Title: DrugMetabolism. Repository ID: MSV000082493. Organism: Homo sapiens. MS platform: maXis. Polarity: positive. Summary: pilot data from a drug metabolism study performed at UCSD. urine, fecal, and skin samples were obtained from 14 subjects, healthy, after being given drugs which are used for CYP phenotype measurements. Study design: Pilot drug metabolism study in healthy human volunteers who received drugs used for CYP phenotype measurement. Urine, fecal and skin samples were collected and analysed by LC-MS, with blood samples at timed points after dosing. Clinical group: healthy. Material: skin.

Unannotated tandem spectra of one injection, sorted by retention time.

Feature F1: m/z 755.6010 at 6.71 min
755.6039  100; 751.6074  5; 752.6041  3; 753.5775  3; 284.2685  2
753.6425  2; 131.0692  2; 423.3641  2; 281.2485  2; 339.2993  2

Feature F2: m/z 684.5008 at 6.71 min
175.1323  100; 117.0879  81; 233.1761  63; 108.0829  60; 137.1059  44
291.2175  40; 681.5594  40; 99.0777  29; 166.1325  28; 682.5532  23

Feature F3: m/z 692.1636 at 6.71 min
117.0886  100; 233.1730  91; 108.0835  81; 175.1308  75; 115.0712  54
137.1060  49; 273.1830  44; 447.2935  42; 291.2227  40; 563.3864  39

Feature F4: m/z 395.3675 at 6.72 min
395.3725  100; 145.0991  16; 159.1172  15; 131.0807  13; 81.0677  13
189.1650  12; 185.1304  11; 149.1307  10; 151.1462  10; 137.1343  9

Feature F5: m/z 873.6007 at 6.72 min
873.5994  100; 871.6708  19; 869.6663  19; 870.6636  17; 309.2755  8
175.1273  8; 117.0868  8; 737.5019  7; 185.1180  6; 217.1047  6

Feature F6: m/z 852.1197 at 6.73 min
175.1312  100; 233.1744  79; 117.0887  78; 108.0814  56; 291.2203  55
262.1934  50; 166.1259  41; 137.1038  40; 204.1523  37; 229.1368  24

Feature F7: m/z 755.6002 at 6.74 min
755.6002  100; 752.6436  4; 753.6185  3; 751.6081  2; 227.2031  2
752.6055  2; 753.5336  1; 751.5236  1; 752.5339  1; 284.2665  1

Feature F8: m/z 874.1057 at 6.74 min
874.1025  100; 872.5916  18; 871.6806  12; 871.6163  10; 869.6711  9
870.6730  8; 309.2775  8; 871.1230  8; 186.1235  4; 872.1196  4

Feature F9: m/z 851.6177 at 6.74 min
175.1319  100; 233.1732  50; 291.2206  50; 204.1545  49; 137.1039  47
262.1920  46; 108.0825  46; 166.1248  42; 283.2627  38; 117.0884  36

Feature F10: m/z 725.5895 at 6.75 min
725.5871  100; 663.4592  11; 664.4547  7; 723.5618  5; 607.3917  3
685.4349  2; 551.3213  2; 665.4822  2; 439.2077  2; 157.1201  2

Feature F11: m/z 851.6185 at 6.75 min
175.1316  100; 233.1749  76; 117.0883  74; 291.2186  46; 195.1476  38
115.0734  35; 137.1047  32; 87.0398  30; 108.0825  29; 204.1528  27

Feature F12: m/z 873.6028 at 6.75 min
873.6000  100; 871.6222  9; 871.1274  8; 869.6646  8; 309.2803  7
871.6816  6; 447.2930  5; 870.6729  5; 870.6355  3; 737.4958  3

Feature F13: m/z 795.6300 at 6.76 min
795.6322  100; 283.2657  13; 117.0880  5; 310.2844  5; 284.2651  5
227.1973  3; 793.6144  3; 137.1006  3; 309.2822  3; 791.6877  2

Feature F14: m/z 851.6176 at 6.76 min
175.1321  100; 233.1734  65; 117.0882  56; 166.1270  55; 291.2188  53
204.1537  52; 137.1033  47; 115.0732  46; 108.0829  44; 349.2512  29

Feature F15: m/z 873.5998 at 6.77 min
873.6022  100; 871.6787  10; 871.1236  9; 871.6318  8; 563.3656  4
117.0885  3; 862.6008  2; 869.6693  2; 186.1219  2; 503.3196  2

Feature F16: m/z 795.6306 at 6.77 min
795.6291  100; 283.2632  5; 791.6862  3; 310.2836  3; 792.6906  3
793.6135  2; 227.1979  2; 309.2782  2; 467.8203  2; 632.4467  2

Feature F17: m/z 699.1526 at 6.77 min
283.2630  100; 467.3101  45; 525.3570  32; 273.1889  31; 438.2965  28
409.2680  25; 680.4669  24; 409.7673  23; 175.1339  22; 371.2385  22

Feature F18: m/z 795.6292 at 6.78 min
795.6296  100; 283.2610  6; 309.2790  4; 227.1992  4; 791.6709  3
284.2659  3; 310.2810  3; 793.6013  2; 793.5403  2; 291.0051  2

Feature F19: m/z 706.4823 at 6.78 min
283.2636  100; 706.4833  98; 365.1379  49; 284.2650  23; 117.0877  19
175.1309  13; 233.1747  10; 704.5046  7; 496.8328  7; 291.2200  7

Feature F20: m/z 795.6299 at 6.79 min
795.6306  100; 283.2693  3; 310.2863  3; 227.2117  3; 793.6185  2
792.6802  2; 791.6717  2; 233.1806  2; 793.5500  1; 309.2812  1

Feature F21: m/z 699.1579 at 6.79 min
283.2637  100; 117.0876  49; 496.3310  35; 621.4166  31; 679.4578  26
273.1881  25; 389.2513  25; 248.1648  23; 447.2914  22; 467.3152  21

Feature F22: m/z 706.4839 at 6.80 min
283.2641  100; 706.4832  89; 365.1348  50; 284.2664  23; 117.0878  21
175.1328  17; 108.0824  12; 99.0779  12; 702.5496  12; 325.2193  10

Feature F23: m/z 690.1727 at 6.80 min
117.0889  100; 108.0821  78; 175.1328  73; 215.1467  49; 233.1733  49
195.1478  43; 137.1040  38; 166.1248  36; 447.2925  32; 291.2160  31

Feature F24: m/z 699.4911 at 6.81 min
283.2651  100; 699.4893  60; 438.2852  40; 247.8284  38; 99.0760  33
380.2461  31; 273.1885  31; 233.1736  29; 409.2657  27; 447.2928  26

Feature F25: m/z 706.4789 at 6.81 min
283.2637  100; 706.4818  96; 284.2674  20; 365.1360  19; 175.1307  10
99.0760  10; 117.0875  10; 291.2250  10; 137.1035  9; 371.2453  9

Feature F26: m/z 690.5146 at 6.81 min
108.0825  100; 137.1052  97; 233.1738  94; 117.0889  56; 166.1264  55
253.8427  55; 157.1212  49; 215.1466  44; 99.0763  42; 195.1475  42

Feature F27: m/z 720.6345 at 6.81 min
283.2638  100; 720.6403  49; 663.4511  36; 664.4631  19; 284.2678  15
608.3962  14; 607.3888  14; 215.1437  12; 273.6960  12; 495.2738  12

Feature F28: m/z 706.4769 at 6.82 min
283.2621  100; 706.4847  88; 365.1346  44; 284.2655  26; 175.1314  23
233.1739  22; 166.1245  13; 366.1433  12; 117.0894  11; 703.5673  11

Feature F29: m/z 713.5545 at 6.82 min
711.5719  100; 713.5541  68; 115.0716  11; 117.0834  6; 186.1243  5
309.2814  5; 137.1041  5; 233.1748  5; 87.0385  4; 710.8119  4

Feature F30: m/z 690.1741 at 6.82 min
117.0869  100; 137.1046  94; 108.0830  92; 175.1320  81; 233.1737  80
186.1264  53; 99.0765  51; 157.1208  47; 215.1485  45; 563.3762  42
